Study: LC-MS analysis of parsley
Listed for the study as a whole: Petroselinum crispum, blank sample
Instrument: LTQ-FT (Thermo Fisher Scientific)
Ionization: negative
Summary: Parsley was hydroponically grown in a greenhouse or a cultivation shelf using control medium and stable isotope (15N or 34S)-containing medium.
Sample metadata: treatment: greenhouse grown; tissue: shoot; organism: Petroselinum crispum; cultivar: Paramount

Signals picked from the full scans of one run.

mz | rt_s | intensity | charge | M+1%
239.077 | 753 | 2.3e4 | - | -
727.214 | 753 | 2.2e4 | - | -
850.002 | 753 | 2.0e4 | - | -
417.125 | 753 | 1.9e4 | - | -
706.240 | 753 | 1.9e4 | - | -
1141.362 | 753 | 1.8e4 | - | -
1173.379 | 755 | 9.6e4 | 1 | 42
165.041 | 755 | 7.2e4 | 1 | 12
1215.388 | 755 | 5.6e4 | 1 | 51
1245.399 | 755 | 5.4e4 | 1 | 70
244.068 | 755 | 5.3e4 | - | -
526.211 | 755 | 4.0e4 | - | -
1414.458 | 755 | 4.0e4 | - | -
713.236 | 755 | 3.2e4 | - | -
1412.445 | 755 | 3.0e4 | - | -
480.454 | 755 | 2.7e4 | - | -
442.018 | 755 | 1.9e4 | - | -
409.278 | 755 | 1.8e4 | - | -
770.160 | 757 | 5.8e4 | 1 | 29
1011.241 | 757 | 4.4e4 | 1 | 28
1021.332 | 757 | 4.2e4 | 1 | 39
242.052 | 757 | 4.1e4 | - | -
1011.325 | 757 | 2.9e4 | - | -
1274.331 | 757 | 2.5e4 | - | -
842.181 | 757 | 2.1e4 | - | -
812.172 | 757 | 2.0e4 | - | -
748.236 | 759 | 9.0e4 | 1 | 29
639.199 | 759 | 7.4e4 | 1 | 27
880.279 | 759 | 5.2e4 | 1 | 25
750.252 | 759 | 4.3e4 | 1 | 25
1009.225 | 759 | 3.6e4 | 1 | 34
272.063 | 759 | 2.1e4 | - | -
479.162 | 761 | 9.1e4 | 1 | 15
551.183 | 761 | 8.2e4 | 1 | 16
517.164 | 761 | 3.1e4 | - | -
244.067 | 761 | 3.0e4 | - | -
720.242 | 761 | 3.0e4 | - | -
718.226 | 764 | 5.3e4 | 1 | 22
507.072 | 764 | 2.9e4 | - | -
489.169 | 764 | 2.0e4 | - | -
610.124 | 764 | 1.7e4 | - | -
477.061 | 766 | 2.0e4 | - | -
339.074 | 766 | 1.9e4 | - | -
1250.417 | 768 | 8.7e4 | 1 | 49
521.173 | 768 | 3.6e4 | 1 | 20
309.064 | 768 | 1.8e4 | - | -
449.151 | 768 | 1.8e4 | - | -
811.236 | 770 | 3.7e4 | 1 | 31
878.262 | 770 | 2.6e4 | - | -
874.231 | 770 | 2.5e4 | - | -
519.157 | 772 | 4.3e4 | - | -
346.099 | 772 | 3.7e4 | - | -
650.119 | 772 | 3.1e4 | - | -
817.162 | 772 | 2.7e4 | - | -
274.105 | 772 | 2.5e4 | - | -
447.136 | 772 | 2.0e4 | - | -
267.072 | 772 | 1.9e4 | - | -
778.274 | 772 | 1.8e4 | - | -
578.098 | 772 | 1.8e4 | - | -
616.221 | 775 | 8.6e4 | - | -
579.178 | 775 | 7.9e4 | 1 | 16
609.189 | 775 | 7.4e4 | 1 | 23
505.057 | 775 | 7.3e4 | 1 | 13
688.215 | 775 | 4.6e4 | - | -
207.051 | 775 | 3.1e4 | - | -
859.280 | 775 | 3.0e4 | - | -
921.294 | 775 | 2.4e4 | - | -
1053.337 | 775 | 2.0e4 | - | -
920.215 | 775 | 2.0e4 | - | -
535.152 | 777 | 5.6e4 | - | -
781.204 | 777 | 5.5e4 | - | -
958.336 | 777 | 5.0e4 | - | -
951.305 | 777 | 3.6e4 | - | -
1373.424 | 777 | 3.5e4 | - | -
508.160 | 777 | 2.8e4 | - | -
877.268 | 777 | 2.6e4 | - | -
699.221 | 777 | 2.6e4 | - | -
893.289 | 777 | 2.3e4 | - | -
347.073 | 777 | 1.8e4 | - | -
581.606 | 779 | 4.3e4 | - | -
526.215 | 779 | 4.1e4 | - | -
1161.380 | 779 | 3.9e4 | - | -
650.028 | 779 | 3.7e4 | - | -
480.459 | 779 | 3.0e4 | - | -
613.916 | 779 | 2.7e4 | - | -
404.098 | 779 | 2.4e4 | - | -
552.527 | 779 | 2.2e4 | - | -
442.023 | 779 | 2.0e4 | - | -
1105.028 | 779 | 1.9e4 | - | -
409.280 | 779 | 1.8e4 | - | -
672.200 | 781 | 2.7e4 | 1 | 35
736.698 | 781 | 2.3e4 | - | -
690.655 | 781 | 2.3e4 | - | -
1014.316 | 781 | 1.9e4 | 1 | 37
729.210 | 785 | 9.5e4 | - | -
727.216 | 785 | 4.0e4 | 1 | 26
729.201 | 785 | 3.4e4 | - | -
377.086 | 787 | 5.2e4 | - | -
404.110 | 787 | 3.8e4 | 1 | 13
404.092 | 787 | 2.5e4 | 1 | 25
